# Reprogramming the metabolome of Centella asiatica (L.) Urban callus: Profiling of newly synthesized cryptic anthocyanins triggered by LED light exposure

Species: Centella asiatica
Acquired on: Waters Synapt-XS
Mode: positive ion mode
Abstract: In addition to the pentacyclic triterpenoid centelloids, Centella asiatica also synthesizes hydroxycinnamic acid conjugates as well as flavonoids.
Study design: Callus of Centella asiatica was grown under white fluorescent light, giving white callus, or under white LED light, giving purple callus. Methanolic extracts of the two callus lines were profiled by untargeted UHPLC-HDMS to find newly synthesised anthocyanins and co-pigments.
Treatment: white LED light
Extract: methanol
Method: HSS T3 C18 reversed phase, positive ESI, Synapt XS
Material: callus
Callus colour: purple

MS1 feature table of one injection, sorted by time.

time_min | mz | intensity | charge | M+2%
3.51 | 541.261 | 3.2e2 | - | -
3.52 | 170.073 | 6.4e2 | - | -
3.52 | 159.106 | 3.0e2 | - | -
3.52 | 540.267 | 3.0e2 | - | -
3.52 | 144.093 | 4.7e2 | - | -
3.53 | 159.104 | 4.1e2 | - | -
3.53 | 280.124 | 2.4e2 | - | -
3.53 | 454.232 | 2.2e2 | - | -
3.54 | 146.071 | 4.9e2 | - | -
3.54 | 197.144 | 7.2e2 | - | -
3.54 | 542.244 | 2.3e2 | - | -
3.54 | 499.231 | 5.9e2 | - | -
3.55 | 329.204 | 3.1e2 | - | -
3.55 | 280.117 | 2.7e2 | - | -
3.55 | 661.304 | 2.2e2 | 1 | -
3.55 | 277.112 | 2.2e2 | - | -
3.56 | 246.143 | 3.6e2 | - | -
3.56 | 224.145 | 2.5e2 | - | -
3.57 | 542.255 | 2.2e2 | - | -
3.58 | 359.121 | 2.5e2 | - | -
3.58 | 171.162 | 2.7e2 | - | -
3.59 | 194.134 | 2.7e2 | - | -
3.59 | 541.247 | 6.8e2 | - | -
3.59 | 545.270 | 3.0e2 | - | -
3.59 | 191.008 | 2.4e2 | - | -
3.60 | 158.016 | 3.5e2 | - | -
3.60 | 280.121 | 2.3e2 | - | -
3.60 | 277.112 | 2.1e2 | - | -
3.61 | 311.146 | 4.5e2 | - | -
3.61 | 362.144 | 3.9e2 | - | -
3.61 | 359.124 | 3.5e2 | - | -
3.62 | 541.241 | 3.6e2 | 1 | -
3.62 | 322.143 | 3.5e2 | - | -
3.63 | 200.004 | 3.5e2 | - | -
3.63 | 213.056 | 2.6e2 | - | -
3.64 | 232.068 | 2.3e2 | - | -
3.64 | 362.141 | 7.2e2 | - | -
3.64 | 181.101 | 3.2e2 | - | -
3.64 | 367.075 | 2.6e2 | - | -
3.64 | 199.111 | 2.2e2 | - | -
